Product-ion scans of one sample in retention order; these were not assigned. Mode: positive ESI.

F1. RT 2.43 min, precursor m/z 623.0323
329.950;38 | 331.944;69 | 351.951;53 | 393.963;159 | 413.971;96 | 415.968;116 | 455.983;129 | 457.981;37 | 475.990;143 | 477.985;257 | 540.004;809 | 541.006;83 | 558.015;234 | 623.031;999

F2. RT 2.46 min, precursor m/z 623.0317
289.932;52 | 290.918;38 | 331.946;77 | 351.952;57 | 353.946;39 | 393.963;151 | 413.970;118 | 415.967;75 | 455.984;140 | 457.977;40 | 475.991;167 | 477.985;262 | 478.986;40 | 540.005;800 | 541.006;90 | 558.015;244 | 623.032;999

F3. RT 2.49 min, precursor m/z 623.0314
289.932;46 | 331.943;71 | 351.953;58 | 393.964;161 | 413.971;109 | 415.967;82 | 455.983;126 | 475.990;141 | 477.986;270 | 540.004;822 | 541.008;68 | 558.015;247 | 623.032;999

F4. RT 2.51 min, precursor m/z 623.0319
289.933;38 | 331.945;73 | 351.952;50 | 393.965;160 | 413.972;77 | 415.967;90 | 455.983;156 | 457.976;45 | 475.992;153 | 477.986;306 | 478.986;39 | 540.004;865 | 541.006;72 | 558.016;251 | 623.032;999

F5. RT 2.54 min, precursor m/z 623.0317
269.925;42 | 289.933;47 | 331.944;80 | 351.950;45 | 353.948;44 | 393.964;162 | 413.969;91 | 415.967;102 | 455.983;130 | 457.978;37 | 475.990;172 | 477.984;296 | 540.004;787 | 541.008;74 | 558.016;244 | 623.031;999

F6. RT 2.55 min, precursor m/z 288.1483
91.028;37 | 95.023;55 | 96.053;27 | 105.044;56 | 109.047;32 | 110.043;47 | 117.044;28 | 119.059;118 | 121.062;27 | 130.976;51 | 134.074;32 | 142.060;65 | 143.065;36 | 145.073;29 | 147.059;260 | 148.089;43 | 153.117;28 | 159.093;30 | 169.074;54 | 180.081;49 | 182.065;33 | 184.093;42 | 186.107;64 | 187.094;25 | 216.118;38 | 229.150;27 | 288.148;999

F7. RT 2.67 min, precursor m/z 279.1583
69.039;109 | 79.025;49 | 81.040;81 | 84.930;75 | 86.068;999 | 91.026;89 | 92.022;91 | 93.040;59 | 110.948;69 | 114.934;47 | 117.045;51 | 120.057;649 | 129.078;68 | 130.977;88 | 131.063;91 | 135.048;48 | 147.093;59 | 156.069;55 | 166.068;83 | 191.070;63 | 193.079;49 | 233.118;68

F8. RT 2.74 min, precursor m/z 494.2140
115.991;198 | 129.043;38 | 129.078;34 | 133.078;114 | 143.988;233 | 145.037;47 | 151.089;252 | 152.092;58 | 162.001;999 | 163.004;124 | 163.997;65 | 169.103;254 | 170.106;60 | 179.030;43 | 227.093;140 | 244.123;76 | 245.045;35 | 245.106;281 | 246.107;32 | 247.103;33 | 262.133;51 | 272.120;70 | 330.130;50 | 348.137;162 | 365.168;69 | 419.177;127 | 420.185;39 | 494.211;76

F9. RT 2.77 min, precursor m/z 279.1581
81.037;52 | 86.068;493 | 91.026;93 | 95.059;104 | 103.028;57 | 105.043;62 | 109.072;51 | 117.044;43 | 120.056;999 | 121.061;68 | 130.979;57 | 166.066;162 | 191.067;51 | 205.081;44 | 218.087;59

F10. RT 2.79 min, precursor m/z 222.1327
92.022;390 | 93.028;134 | 94.035;46 | 97.941;48 | 106.039;155 | 115.028;45 | 118.040;312 | 119.041;49 | 120.057;85 | 122.926;41 | 132.057;84 | 134.074;98 | 176.124;338 | 177.128;47 | 204.122;999 | 205.125;137 | 220.119;50 | 222.131;109

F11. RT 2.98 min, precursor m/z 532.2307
75.991;61 | 93.043;79 | 107.059;719 | 108.062;194 | 111.053;52 | 115.992;50 | 130.024;106 | 135.093;505 | 136.098;127 | 140.048;64 | 143.993;100 | 145.077;51 | 153.108;101 | 162.001;540 | 163.088;95 | 176.019;56 | 179.030;999 | 180.033;75 | 181.025;89 | 181.102;196 | 205.082;53 | 233.047;372 | 245.044;86 | 291.052;101 | 308.081;660 | 309.084;158 | 529.241;92 | 530.242;60

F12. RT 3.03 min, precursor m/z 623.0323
289.931;39 | 331.944;65 | 351.953;70 | 353.944;41 | 393.964;159 | 413.971;94 | 415.967;96 | 455.983;139 | 475.989;156 | 477.986;303 | 540.004;814 | 541.008;82 | 558.014;260 | 623.032;999

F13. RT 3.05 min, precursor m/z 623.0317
289.933;71 | 290.916;40 | 329.949;39 | 331.943;108 | 351.954;70 | 353.949;49 | 373.957;41 | 393.964;161 | 395.960;40 | 413.970;115 | 415.966;113 | 455.982;161 | 457.978;57 | 475.990;170 | 477.986;334 | 478.986;41 | 540.004;843 | 541.005;94 | 558.015;285 | 623.032;999

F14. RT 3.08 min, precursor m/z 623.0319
287.936;47 | 289.933;51 | 290.916;53 | 331.945;109 | 351.951;88 | 353.948;42 | 393.965;190 | 413.970;138 | 415.967;112 | 455.983;176 | 457.978;62 | 475.991;204 | 477.987;343 | 478.987;38 | 540.004;848 | 541.008;120 | 558.014;300 | 623.032;999

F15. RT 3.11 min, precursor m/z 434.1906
75.992;120 | 84.016;31 | 99.053;54 | 109.076;56 | 115.991;60 | 127.088;147 | 129.043;45 | 130.027;52 | 143.989;43 | 159.063;999 | 160.067;100 | 161.059;51 | 162.001;228 | 179.029;220 | 202.108;161 | 233.044;104 | 287.131;204 | 359.154;77

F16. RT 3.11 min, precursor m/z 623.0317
331.945;79 | 351.951;57 | 393.963;160 | 413.972;89 | 415.966;107 | 455.983;152 | 457.979;40 | 475.990;158 | 477.986;302 | 540.004;798 | 541.006;98 | 558.016;258 | 623.031;999

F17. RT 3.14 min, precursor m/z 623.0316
269.925;36 | 274.921;35 | 289.932;65 | 290.918;38 | 329.947;34 | 331.945;106 | 351.951;68 | 353.945;35 | 393.964;172 | 413.970;119 | 415.967;96 | 455.984;145 | 457.977;48 | 475.990;195 | 477.985;319 | 478.983;41 | 540.004;798 | 541.005;98 | 558.016;228 | 623.031;999

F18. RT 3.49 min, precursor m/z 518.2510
105.043;176 | 145.078;291 | 146.075;558 | 157.080;210 | 158.082;262 | 159.060;131 | 159.093;201 | 160.092;228 | 171.089;189 | 186.109;221 | 190.105;148 | 195.095;196 | 196.100;132 | 198.110;157 | 209.119;197 | 210.119;159 | 212.127;406 | 218.101;999 | 219.105;228 | 220.117;280 | 224.129;189 | 238.143;150 | 248.141;155 | 258.137;145 | 269.136;154 | 276.160;144 | 283.147;173 | 474.256;129

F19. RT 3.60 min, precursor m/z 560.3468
125.084;23 | 149.086;17 | 150.091;13 | 191.135;13 | 352.264;13 | 396.261;39 | 397.257;14 | 408.258;17 | 440.285;48 | 441.291;13 | 444.332;60 | 445.334;17 | 459.297;30 | 468.279;69 | 469.287;31 | 488.323;428 | 489.328;140 | 490.328;24 | 516.354;32 | 532.352;396 | 533.356;177 | 534.355;41 | 560.347;999

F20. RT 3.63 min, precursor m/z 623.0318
269.924;39 | 287.935;40 | 289.932;59 | 290.917;41 | 291.928;47 | 331.944;86 | 333.941;38 | 351.953;80 | 353.948;54 | 373.956;46 | 393.963;179 | 395.960;41 | 413.972;126 | 415.966;135 | 455.982;158 | 457.977;39 | 475.990;186 | 477.986;306 | 478.983;43 | 540.004;849 | 541.006;113 | 558.015;261 | 623.032;999

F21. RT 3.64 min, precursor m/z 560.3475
125.085;86 | 150.082;49 | 156.071;32 | 208.113;31 | 215.127;32 | 311.161;36 | 390.969;32 | 396.265;49 | 397.261;38 | 440.280;53 | 468.285;74 | 488.324;373 | 489.328;162 | 490.325;30 | 516.361;32 | 532.353;234 | 533.348;141 | 534.355;38 | 560.348;999

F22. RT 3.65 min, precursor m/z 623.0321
125.968;42 | 289.931;70 | 290.916;46 | 331.944;111 | 351.952;77 | 353.945;37 | 393.965;203 | 413.970;119 | 415.966;135 | 455.983;157 | 457.979;58 | 475.990;160 | 477.985;364 | 478.983;39 | 540.004;868 | 541.006;91 | 558.014;274 | 623.032;999

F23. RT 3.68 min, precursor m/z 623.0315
269.924;41 | 287.936;46 | 289.931;58 | 290.918;56 | 311.935;38 | 331.945;84 | 351.951;73 | 353.947;49 | 393.965;181 | 395.960;38 | 413.971;141 | 415.967;110 | 455.984;183 | 457.983;46 | 475.991;206 | 477.986;368 | 478.986;42 | 540.004;925 | 541.005;92 | 558.015;278 | 623.032;999

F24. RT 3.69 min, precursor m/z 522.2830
105.044;111 | 119.061;118 | 134.074;234 | 145.078;211 | 146.076;134 | 157.078;220 | 160.091;154 | 171.098;100 | 174.070;95 | 184.100;87 | 186.109;97 | 206.102;88 | 212.125;92 | 218.103;231 | 220.116;213 | 221.127;87 | 238.134;95 | 249.117;90 | 250.131;85 | 288.150;88 | 290.162;87 | 317.137;84 | 430.213;86 | 460.279;117 | 504.271;240 | 505.275;146 | 520.264;372 | 522.282;999

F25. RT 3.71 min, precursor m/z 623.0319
289.932;65 | 291.928;38 | 329.948;38 | 331.945;104 | 351.951;57 | 353.949;37 | 393.964;176 | 413.970;136 | 415.968;109 | 455.982;157 | 457.979;43 | 475.990;188 | 477.984;322 | 540.004;851 | 541.007;118 | 558.014;283 | 623.032;999

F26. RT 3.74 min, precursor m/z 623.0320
289.931;60 | 331.945;95 | 333.938;35 | 351.952;51 | 393.963;162 | 395.960;39 | 413.971;82 | 415.966;122 | 455.983;153 | 457.980;38 | 475.989;148 | 477.986;330 | 540.004;701 | 541.007;79 | 558.015;243 | 623.031;999

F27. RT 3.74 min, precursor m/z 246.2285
70.035;51 | 88.047;94 | 89.054;10 | 95.020;6 | 102.066;35 | 103.063;6 | 106.061;63 | 132.057;8 | 135.057;8 | 157.081;7 | 158.075;10 | 174.072;8 | 174.971;7 | 184.188;19 | 202.106;34 | 202.198;30 | 228.216;173 | 229.220;32 | 244.190;13 | 246.228;999

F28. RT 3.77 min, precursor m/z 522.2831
133.081;108 | 134.072;129 | 145.078;185 | 148.090;178 | 157.082;173 | 160.089;119 | 184.092;118 | 186.111;167 | 204.087;118 | 206.100;213 | 207.104;189 | 212.126;116 | 218.099;181 | 220.118;196 | 221.119;141 | 238.139;126 | 250.128;215 | 276.148;148 | 278.181;111 | 430.218;127 | 432.252;112 | 460.282;175 | 478.290;107 | 492.270;113 | 504.274;354 | 505.272;169 | 520.266;418 | 522.281;999

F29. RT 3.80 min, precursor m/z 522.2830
119.061;219 | 134.074;249 | 143.062;173 | 146.074;244 | 157.081;222 | 160.092;278 | 171.099;121 | 184.096;193 | 186.111;190 | 193.085;126 | 198.112;209 | 206.097;158 | 208.108;101 | 218.100;154 | 224.128;108 | 250.132;240 | 276.111;159 | 278.179;114 | 288.150;149 | 304.202;108 | 416.193;108 | 430.224;108 | 460.285;111 | 478.284;121 | 486.264;127 | 504.271;539 | 520.271;436 | 522.281;999

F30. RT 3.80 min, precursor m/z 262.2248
88.048;246 | 118.061;40 | 122.056;38 | 214.200;999 | 215.205;86 | 262.224;289

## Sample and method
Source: Clavulinopsis laeticolor
MS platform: impact HD
Sample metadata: extract: methanol; material: mushroom fruiting body tissue; setting: wild collected, mushroom festival, rural
Title: Mount Pisgah Mushrooms 2019 Samples
